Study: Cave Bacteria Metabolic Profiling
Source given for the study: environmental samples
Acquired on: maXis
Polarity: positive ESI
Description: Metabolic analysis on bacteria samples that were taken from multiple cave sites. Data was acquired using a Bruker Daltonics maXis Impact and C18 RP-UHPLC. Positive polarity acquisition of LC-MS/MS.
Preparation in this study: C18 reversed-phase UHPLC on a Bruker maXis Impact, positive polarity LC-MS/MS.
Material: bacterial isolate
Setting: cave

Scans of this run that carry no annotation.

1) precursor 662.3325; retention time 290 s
120.082=29, 147.077=31, 195.115=27, 235.118=21, 244.131=100, 269.107=34, 278.151=21, 341.183=100, 380.174=26, 397.165=25

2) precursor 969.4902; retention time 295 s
230.115=20, 244.126=21, 323.176=36, 326.199=23, 331.164=34, 376.192=23, 428.213=100, 429.215=39, 575.282=20, 583.324=24

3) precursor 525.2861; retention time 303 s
120.082=28, 129.104=14, 136.078=15, 147.078=18, 229.156=16, 266.130=21, 319.171=13, 345.156=14, 388.168=14, 525.291=100

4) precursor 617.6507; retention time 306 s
120.082=28, 147.076=23, 195.115=26, 235.121=27, 244.129=100, 266.125=32, 278.153=21, 296.160=25, 341.182=80, 363.179=31

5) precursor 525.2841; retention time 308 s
86.097=14, 104.053=14, 110.070=21, 120.082=22, 129.066=12, 129.102=18, 136.077=19, 295.143=14, 496.206=12, 525.289=100

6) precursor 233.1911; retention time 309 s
95.063=29, 110.071=18, 145.107=18, 161.099=22, 187.112=19, 201.135=20, 202.139=19, 217.161=73, 231.128=26, 233.190=100

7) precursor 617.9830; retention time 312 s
110.071=22, 120.081=26, 147.076=33, 155.094=29, 244.128=100, 266.123=34, 278.150=20, 341.182=73, 363.175=53, 419.720=27

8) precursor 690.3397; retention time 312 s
120.082=37, 226.119=68, 269.106=44, 323.172=41, 331.159=55, 363.174=36, 395.229=39, 428.212=100, 429.213=31, 623.809=41

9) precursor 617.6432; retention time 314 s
120.079=33, 155.093=29, 235.116=29, 244.126=100, 266.121=59, 278.148=36, 315.152=30, 341.178=69, 363.173=32, 395.225=28

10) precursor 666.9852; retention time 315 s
147.076=20, 195.111=27, 244.124=60, 245.127=30, 278.146=32, 285.098=20, 296.157=23, 341.178=100, 342.179=23, 388.658=20

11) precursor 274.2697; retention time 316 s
83.058=9, 89.077=9, 103.050=14, 110.072=14, 120.078=12, 130.060=15, 136.078=12, 199.079=9, 256.260=17, 274.271=100

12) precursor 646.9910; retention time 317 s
120.080=89, 155.091=48, 195.111=65, 226.116=68, 266.123=78, 278.149=60, 331.160=58, 363.176=57, 395.226=49, 428.210=100

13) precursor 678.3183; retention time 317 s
183.148=70, 211.142=77, 229.152=14, 240.038=17, 258.048=31, 325.126=100, 326.130=18, 326.205=33, 353.121=74, 354.124=16

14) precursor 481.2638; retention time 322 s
122.072=17, 129.103=27, 136.078=18, 146.060=23, 156.076=17, 161.098=42, 188.070=36, 189.073=20, 251.149=18, 481.265=100

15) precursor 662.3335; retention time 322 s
120.083=31, 130.047=25, 147.076=35, 244.130=100, 245.128=26, 269.106=36, 278.147=29, 296.159=31, 341.180=99, 342.185=30

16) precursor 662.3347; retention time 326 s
110.070=35, 120.081=51, 195.112=31, 227.106=30, 244.132=93, 269.107=47, 341.183=100, 342.184=45, 363.179=33, 395.234=42

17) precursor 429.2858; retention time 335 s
105.070=10, 110.072=20, 133.066=8, 137.107=8, 166.063=9, 181.109=10, 211.146=9, 267.113=8, 387.236=16, 429.283=100

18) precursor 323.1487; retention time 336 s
101.024=12, 110.072=28, 115.088=15, 138.068=13, 149.068=13, 251.122=28, 253.089=14, 294.081=12, 299.155=13, 323.150=100

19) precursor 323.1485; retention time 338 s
84.961=15, 121.032=10, 161.076=11, 186.062=11, 205.093=9, 222.084=9, 251.123=21, 252.130=13, 303.151=9, 323.149=100

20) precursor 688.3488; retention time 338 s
116.074=28, 120.083=36, 183.150=59, 211.145=74, 268.074=33, 326.206=38, 331.165=26, 335.153=100, 363.149=51, 428.216=51

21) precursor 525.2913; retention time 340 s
110.072=10, 129.102=13, 158.087=10, 169.137=7, 246.029=33, 294.221=7, 309.156=7, 315.154=7, 361.843=7, 525.290=100

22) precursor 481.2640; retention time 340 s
110.073=15, 127.088=10, 147.127=11, 204.101=10, 287.143=12, 328.159=11, 342.253=11, 347.099=11, 456.268=11, 481.264=100

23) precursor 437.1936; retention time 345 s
129.105=91, 134.059=56, 221.114=74, 229.156=100, 235.120=62, 239.154=62, 252.085=57, 258.957=57, 315.231=60, 435.221=57

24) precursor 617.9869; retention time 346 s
104.054=34, 120.082=28, 155.095=31, 244.130=100, 245.131=25, 266.126=43, 278.149=30, 296.159=31, 341.180=95, 363.179=26

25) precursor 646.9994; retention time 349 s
110.074=34, 120.081=39, 226.119=37, 235.119=32, 266.126=40, 296.163=41, 331.163=37, 419.719=38, 428.215=100, 607.829=29

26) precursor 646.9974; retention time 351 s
110.073=53, 120.082=62, 226.120=45, 266.125=53, 278.147=38, 315.154=40, 331.162=51, 363.177=52, 428.215=100, 558.287=41

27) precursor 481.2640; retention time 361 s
120.081=14, 165.091=12, 179.109=12, 229.157=10, 243.162=10, 254.100=10, 284.161=9, 377.165=10, 447.243=10, 481.264=100

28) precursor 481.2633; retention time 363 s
159.090=13, 172.097=17, 183.104=14, 254.099=15, 293.172=9, 305.097=8, 314.054=8, 372.202=9, 419.713=8, 481.263=100

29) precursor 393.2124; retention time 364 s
85.083=13, 149.023=20, 160.096=12, 211.146=14, 224.085=14, 233.092=12, 255.128=12, 326.156=12, 329.170=13, 393.213=100

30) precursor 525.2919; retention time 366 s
112.118=7, 181.116=8, 266.134=8, 267.134=10, 299.156=7, 335.119=7, 503.536=7, 506.064=8, 520.937=8, 525.288=100

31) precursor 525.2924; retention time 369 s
129.103=12, 159.024=7, 166.071=10, 172.097=11, 181.130=10, 209.088=9, 223.130=9, 303.146=8, 307.182=8, 525.289=100

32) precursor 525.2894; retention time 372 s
110.071=9, 116.071=10, 212.088=15, 254.105=9, 260.964=9, 337.106=19, 338.105=9, 378.881=8, 448.084=9, 525.290=100

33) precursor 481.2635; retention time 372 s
101.110=11, 172.102=11, 219.178=10, 234.124=11, 248.134=13, 254.101=25, 315.849=10, 333.212=11, 367.682=11, 481.264=100

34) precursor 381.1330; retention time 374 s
86.098=11, 87.045=7, 122.073=8, 136.083=7, 212.088=9, 226.118=7, 226.137=10, 297.143=7, 345.161=7, 381.132=100

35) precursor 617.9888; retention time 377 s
120.080=35, 147.078=25, 183.151=29, 244.132=100, 259.139=24, 266.124=43, 278.149=37, 341.184=58, 377.211=27, 540.014=26

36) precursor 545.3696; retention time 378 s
115.052=7, 154.108=8, 158.088=8, 282.121=7, 288.176=7, 301.173=7, 335.151=7, 360.118=7, 409.180=7, 545.368=100

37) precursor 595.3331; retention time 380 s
317.143=42, 318.148=8, 323.165=13, 324.166=8, 335.155=100, 336.158=18, 353.166=39, 354.168=10, 539.268=11, 595.332=21

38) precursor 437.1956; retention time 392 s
87.046=83, 129.104=83, 144.045=87, 151.047=68, 213.113=93, 220.930=64, 305.146=69, 328.130=100, 330.160=76, 425.257=67

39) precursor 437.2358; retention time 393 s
96.015=11, 110.073=11, 118.093=11, 140.073=11, 145.020=12, 276.034=12, 347.213=12, 355.230=11, 390.208=10, 437.237=100

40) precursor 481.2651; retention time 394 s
112.052=6, 171.999=7, 172.097=14, 271.921=6, 331.183=7, 357.159=6, 378.726=6, 473.168=9, 479.200=6, 481.263=100

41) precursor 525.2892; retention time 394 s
110.075=9, 172.100=11, 211.097=14, 236.167=17, 278.168=10, 309.208=10, 405.692=10, 465.256=11, 509.755=10, 525.290=100

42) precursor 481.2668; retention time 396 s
103.875=6, 140.984=6, 172.095=10, 181.031=6, 182.081=6, 254.105=12, 264.956=7, 272.150=6, 369.171=8, 481.265=100

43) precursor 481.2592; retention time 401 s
116.069=7, 128.034=14, 149.070=7, 165.097=11, 191.109=7, 205.152=7, 229.161=7, 254.097=6, 275.171=13, 481.263=100

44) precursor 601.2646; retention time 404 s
122.108=3, 270.990=11, 286.004=3, 307.180=4, 329.204=3, 376.241=6, 451.901=3, 486.833=3, 599.254=4, 601.266=100

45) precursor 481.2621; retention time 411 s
72.030=6, 129.109=7, 164.831=7, 172.099=11, 173.097=7, 254.094=10, 305.198=7, 312.228=6, 471.142=7, 481.263=100

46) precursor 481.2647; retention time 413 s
136.064=8, 139.048=8, 172.100=14, 219.076=7, 229.076=7, 254.098=9, 313.272=8, 326.187=8, 388.318=8, 481.265=100

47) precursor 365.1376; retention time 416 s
60.058=10, 105.032=11, 130.089=9, 227.122=13, 241.998=11, 244.102=12, 325.207=20, 331.222=12, 363.165=10, 365.137=100

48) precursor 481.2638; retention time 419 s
77.044=7, 157.018=7, 224.056=12, 249.185=7, 254.976=7, 257.238=9, 258.109=7, 312.111=7, 479.268=23, 481.265=100

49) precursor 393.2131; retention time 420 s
83.062=16, 116.971=19, 129.074=21, 149.015=16, 282.146=18, 309.185=18, 317.128=17, 334.267=17, 387.154=17, 393.216=100

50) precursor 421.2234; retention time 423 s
129.106=7, 140.068=7, 191.115=8, 244.165=11, 254.059=7, 265.315=8, 331.224=7, 366.918=8, 402.242=7, 421.224=100

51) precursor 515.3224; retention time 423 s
110.102=9, 159.089=6, 172.104=9, 185.130=6, 215.137=6, 233.191=29, 234.148=14, 253.146=6, 450.201=7, 515.321=100

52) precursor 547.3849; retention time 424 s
127.067=11, 143.010=10, 255.125=10, 259.113=12, 319.230=12, 324.136=11, 435.219=13, 481.267=15, 488.310=11, 547.383=100

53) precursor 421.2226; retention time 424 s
108.041=12, 136.053=13, 147.111=12, 175.116=13, 178.122=11, 215.157=13, 234.116=12, 347.222=13, 378.221=13, 421.223=100

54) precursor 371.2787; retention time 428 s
88.053=20, 97.105=16, 107.093=16, 116.071=21, 174.081=15, 197.081=15, 271.031=15, 301.142=19, 327.229=15, 371.280=100

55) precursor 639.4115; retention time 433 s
116.071=7, 228.112=7, 270.338=7, 301.141=12, 302.152=9, 363.207=7, 391.247=6, 406.254=9, 553.354=6, 639.412=100

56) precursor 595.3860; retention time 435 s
172.100=11, 200.954=6, 301.144=7, 318.222=6, 319.222=12, 321.255=7, 327.230=7, 509.280=8, 525.291=6, 595.388=100

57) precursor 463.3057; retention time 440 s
57.031=7, 130.069=6, 158.085=9, 161.104=7, 169.088=6, 337.165=16, 359.858=6, 407.187=8, 435.141=9, 463.306=100

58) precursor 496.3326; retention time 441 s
84.960=18, 97.074=18, 110.073=18, 140.080=16, 174.131=19, 175.137=21, 322.162=18, 479.250=32, 493.283=19, 496.334=100

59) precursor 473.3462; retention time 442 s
79.055=10, 87.047=10, 129.105=10, 172.100=10, 173.133=21, 219.076=9, 249.095=10, 339.172=10, 416.282=10, 473.349=100

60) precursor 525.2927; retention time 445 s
91.055=7, 121.113=9, 149.974=7, 172.104=7, 175.195=7, 254.104=13, 327.235=9, 351.196=7, 523.281=10, 525.292=100
